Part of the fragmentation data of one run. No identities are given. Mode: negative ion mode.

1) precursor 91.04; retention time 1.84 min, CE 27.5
58.90 8
70.98 9
88.94 5
90.91 100

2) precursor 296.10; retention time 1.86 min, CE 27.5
132.92 8
149.90 100
150.94 6
164.09 4
191.03 4
206.04 13
264.02 7

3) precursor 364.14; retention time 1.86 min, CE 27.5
277.15 100

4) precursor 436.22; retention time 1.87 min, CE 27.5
274.02 14
302.01 5
316.15 6
346.16 100
347.32 12
376.25 9
400.04 4
418.19 11

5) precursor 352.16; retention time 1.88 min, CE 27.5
308.04 100
309.07 5

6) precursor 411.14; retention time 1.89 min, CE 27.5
127.93 100
134.03 66
281.77 15

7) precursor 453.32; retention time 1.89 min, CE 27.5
213.11 4
221.14 11
231.05 100
232.10 10
337.22 10
434.10 6
435.11 13

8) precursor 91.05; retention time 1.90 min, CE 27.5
59.05 5
71.01 8
89.05 4
90.91 100

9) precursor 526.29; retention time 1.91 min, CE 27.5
308.19 12
379.24 5
439.17 100
440.22 17

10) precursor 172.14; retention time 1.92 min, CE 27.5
154.03 100
172.03 17

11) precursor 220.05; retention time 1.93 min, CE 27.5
127.98 36
148.04 7
172.02 100
175.07 9
176.01 20

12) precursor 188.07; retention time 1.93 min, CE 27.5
100.15 7
115.94 26
126.07 5
143.17 7
144.07 100
170.06 5
188.06 12

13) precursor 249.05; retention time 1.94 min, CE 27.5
134.94 100

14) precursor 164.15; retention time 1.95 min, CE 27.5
146.97 100
164.04 57

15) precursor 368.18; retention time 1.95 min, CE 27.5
147.05 10
164.03 100
165.15 4
206.13 6
259.04 13
287.19 41
323.08 4
324.20 11
350.38 6
351.14 9

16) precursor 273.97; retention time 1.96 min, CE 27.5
191.99 10
194.06 100
195.13 6

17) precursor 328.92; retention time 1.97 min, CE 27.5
164.09 100

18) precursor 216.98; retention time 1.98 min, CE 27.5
79.86 7
80.97 16
137.02 100
138.01 6
216.96 8

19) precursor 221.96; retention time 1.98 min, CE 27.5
178.07 100

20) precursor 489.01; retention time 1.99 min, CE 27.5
178.06 54
222.06 100

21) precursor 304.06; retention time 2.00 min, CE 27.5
221.99 21
224.08 100
225.09 11

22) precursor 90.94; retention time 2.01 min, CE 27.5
58.97 7
70.97 9
88.95 4
90.93 100

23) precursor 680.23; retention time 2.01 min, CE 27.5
194.12 9
221.16 18
280.88 7
287.08 5
340.91 5
383.07 20
407.32 11
413.35 5
425.26 5
477.40 5
485.13 100
486.14 11
500.34 6
585.78 29
586.47 9
619.89 4
631.98 4
635.15 9
636.27 8
662.15 18
663.02 31
671.94 29

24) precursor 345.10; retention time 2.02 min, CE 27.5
263.04 21
265.13 100
266.14 15

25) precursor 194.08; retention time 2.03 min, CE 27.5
121.01 10
148.97 100
150.01 7
166.09 6
179.00 23
194.03 41

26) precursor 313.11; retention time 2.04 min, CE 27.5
233.05 100
234.14 12
268.02 18

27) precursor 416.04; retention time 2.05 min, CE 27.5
206.03 6
223.06 16
292.06 100
336.02 56
354.10 10
372.11 10
381.13 7
398.05 20
399.10 43

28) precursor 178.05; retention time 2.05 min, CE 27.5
132.91 100
133.99 17
135.05 13
163.03 7
178.13 55

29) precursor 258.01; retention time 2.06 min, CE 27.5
80.89 6
178.03 100
179.10 12

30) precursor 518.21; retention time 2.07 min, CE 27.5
194.01 100

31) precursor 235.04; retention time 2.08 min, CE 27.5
73.96 9
159.95 100
191.03 60

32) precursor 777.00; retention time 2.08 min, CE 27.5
258.07 100
518.14 13
540.26 11

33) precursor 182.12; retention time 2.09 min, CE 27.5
137.98 100
139.01 8

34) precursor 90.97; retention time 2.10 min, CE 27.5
58.95 5
70.96 9
88.91 5
90.92 100

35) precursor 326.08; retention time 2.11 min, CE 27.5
164.12 15
236.01 100
266.07 6
278.04 51
308.11 5

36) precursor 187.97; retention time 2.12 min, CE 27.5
144.08 100

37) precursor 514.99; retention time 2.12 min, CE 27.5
164.11 6
188.05 100
236.05 12
278.10 5
326.03 71

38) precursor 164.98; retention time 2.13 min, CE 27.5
146.91 100
164.99 14

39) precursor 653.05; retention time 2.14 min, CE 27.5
236.04 18
278.20 9
326.05 100

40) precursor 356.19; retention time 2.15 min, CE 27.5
194.06 100

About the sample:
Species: Rattus norvegicus
Mass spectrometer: Thermo Q Exactive Orbitrap
Preparation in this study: Brain hemisphere flash frozen in liquid nitrogen; reversed phase ACE Excel 2 C18-PFP column (100 x 2.1 mm, 2 um); Thermo Q Exactive Orbitrap, positive and negative modes.
This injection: material: brain tissue; method: negative mode, reversed phase C18-PFP; chromatography: Reversed phase; ACE Excel 2 C18-PFP (100 x 2.1mm, 2um)
Project: Cocaine administration and withdrawal
Repository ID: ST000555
